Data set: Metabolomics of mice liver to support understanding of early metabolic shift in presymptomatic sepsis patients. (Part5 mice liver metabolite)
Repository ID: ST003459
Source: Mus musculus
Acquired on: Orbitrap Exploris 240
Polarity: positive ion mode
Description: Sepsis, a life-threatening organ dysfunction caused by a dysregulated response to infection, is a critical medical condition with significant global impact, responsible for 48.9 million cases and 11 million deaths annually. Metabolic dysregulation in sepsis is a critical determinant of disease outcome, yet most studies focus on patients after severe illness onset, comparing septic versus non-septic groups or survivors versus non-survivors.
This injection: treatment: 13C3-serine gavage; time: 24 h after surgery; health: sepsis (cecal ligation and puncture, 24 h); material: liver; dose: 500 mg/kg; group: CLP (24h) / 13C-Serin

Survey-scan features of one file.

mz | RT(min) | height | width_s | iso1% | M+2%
99.044 | 6.53 | 1.3e5 | 5 | - | -
491.250 | 6.54 | 1.1e6 | 3 | - | -
484.275 | 6.54 | 6.7e5 | 3 | 68 | -
711.892 | 6.54 | 6.5e5 | 3 | 79 | -
565.856 | 6.54 | 5.6e5 | 3 | 75 | -
386.719 | 6.54 | 4.9e5 | 3 | - | -
702.373 | 6.54 | 4.6e5 | 4 | - | -
578.953 | 6.54 | 4.3e5 | 3 | 100 | -
366.202 | 6.54 | 3.9e5 | 3 | - | -
665.016 | 6.54 | 3.5e5 | 3 | 134 | -
682.381 | 6.54 | 3.2e5 | 3 | 99 | -
360.213 | 6.54 | 2.8e5 | 3 | - | -
388.185 | 6.54 | 2.6e5 | 3 | - | -
501.246 | 6.54 | 1.7e5 | 6 | - | -
713.704 | 6.54 | 1.2e5 | 3 | - | -
421.212 | 6.55 | 3.5e5 | 3 | - | -
705.386 | 6.55 | 2.2e5 | 3 | 85 | -
765.587 | 6.55 | 1.8e5 | 3 | - | -
794.424 | 6.55 | 1.7e5 | 3 | - | -
478.272 | 6.56 | 8.4e5 | 3 | 49 | -
485.327 | 6.56 | 7.6e5 | 3 | - | -
488.308 | 6.56 | 7.4e5 | 3 | - | -
463.759 | 6.56 | 5.9e5 | 3 | 47 | -
637.719 | 6.56 | 5.1e5 | 3 | 114 | -
503.325 | 6.56 | 4.4e5 | 3 | - | -
345.213 | 6.56 | 4.1e5 | 3 | - | -
688.403 | 6.56 | 3.8e5 | 3 | - | -
690.131 | 6.56 | 3.2e5 | 3 | - | -
553.014 | 6.56 | 3.0e5 | 3 | 106 | -
252.166 | 6.56 | 3.0e5 | 3 | - | -
364.227 | 6.56 | 2.9e5 | 3 | - | -
529.617 | 6.56 | 2.5e5 | 3 | 93 | -
334.178 | 6.56 | 2.4e5 | 9 | - | -
575.322 | 6.56 | 2.2e5 | 4 | - | -
434.947 | 6.56 | 1.9e5 | 3 | - | -
639.353 | 6.56 | 1.9e5 | 3 | - | -
809.954 | 6.56 | 1.8e5 | 3 | 115 | -
764.794 | 6.56 | 1.7e5 | 3 | - | -
689.878 | 6.56 | 1.7e5 | 3 | - | -
919.839 | 6.56 | 1.3e5 | 3 | - | -
620.338 | 6.57 | 1.0e6 | 3 | 33 | -
438.725 | 6.57 | 4.4e5 | 2 | - | -
620.840 | 6.57 | 3.6e5 | 3 | 94 | -
332.218 | 6.57 | 3.5e5 | 3 | - | -
781.403 | 6.57 | 3.4e5 | 3 | 60 | -
132.102 | 6.57 | 3.1e5 | 3 | - | -
566.298 | 6.57 | 2.9e5 | 3 | 109 | -
489.773 | 6.57 | 2.2e5 | 3 | - | -
658.323 | 6.57 | 1.2e5 | 3 | - | -
874.830 | 6.58 | 8.7e5 | 3 | - | -
874.631 | 6.58 | 8.2e5 | 3 | - | -
729.194 | 6.58 | 7.0e5 | 3 | - | -
260.161 | 6.58 | 7.0e5 | 3 | - | -
282.143 | 6.58 | 5.9e5 | 3 | - | -
875.232 | 6.58 | 5.2e5 | 3 | - | -
371.235 | 6.58 | 5.1e5 | 3 | - | -
516.314 | 6.58 | 4.7e5 | 3 | - | -
509.201 | 6.58 | 4.7e5 | 3 | - | -
729.027 | 6.58 | 4.5e5 | 3 | 88 | -
799.804 | 6.58 | 3.6e5 | 5 | - | -
799.603 | 6.58 | 2.9e5 | 5 | - | -
697.706 | 6.58 | 2.8e5 | 2 | - | -
800.204 | 6.58 | 2.7e5 | 3 | - | -
223.154 | 6.58 | 2.2e5 | 12 | - | -
799.399 | 6.58 | 1.7e5 | 5 | - | -
807.906 | 6.58 | 1.5e5 | 4 | - | -
472.325 | 6.60 | 1.0e6 | 3 | - | -
875.031 | 6.60 | 8.2e5 | 3 | - | -
846.467 | 6.60 | 7.7e5 | 3 | 96 | -
797.000 | 6.60 | 6.8e5 | 4 | - | -
796.799 | 6.60 | 5.5e5 | 4 | - | -
688.695 | 6.60 | 4.9e5 | 3 | 112 | -
797.401 | 6.60 | 4.7e5 | 3 | - | -
558.832 | 6.60 | 4.2e5 | 3 | - | -
800.004 | 6.60 | 3.5e5 | 5 | - | -
797.601 | 6.60 | 3.0e5 | 3 | - | -
328.210 | 6.60 | 2.4e5 | 3 | - | -
878.037 | 6.60 | 2.1e5 | 3 | - | -
604.349 | 6.60 | 2.0e5 | 3 | - | -
607.369 | 6.61 | 1.1e6 | 3 | 100 | -
302.207 | 6.61 | 9.9e5 | 3 | - | -
368.161 | 6.61 | 8.9e5 | 3 | - | -
433.748 | 6.61 | 8.9e5 | 3 | - | -
358.174 | 6.61 | 8.0e5 | 3 | - | -
256.166 | 6.61 | 7.1e5 | 2 | - | -
296.158 | 6.61 | 7.1e5 | 3 | - | -
524.004 | 6.61 | 7.0e5 | 3 | 112 | -
331.989 | 6.61 | 6.9e5 | 3 | 69 | -
797.200 | 6.61 | 6.7e5 | 3 | - | -
257.150 | 6.61 | 6.3e5 | 5 | - | -
324.189 | 6.61 | 4.4e5 | 3 | - | -
612.040 | 6.61 | 4.3e5 | 3 | 102 | -
511.793 | 6.61 | 4.1e5 | 3 | - | -
490.287 | 6.61 | 3.4e5 | 3 | - | -
171.113 | 6.61 | 3.0e5 | 3 | - | -
497.480 | 6.61 | 2.9e5 | 3 | - | -
574.319 | 6.61 | 2.7e5 | 3 | - | -
785.999 | 6.61 | 2.6e5 | 3 | - | -
796.599 | 6.61 | 2.4e5 | 3 | - | -
877.435 | 6.61 | 2.3e5 | 3 | - | -
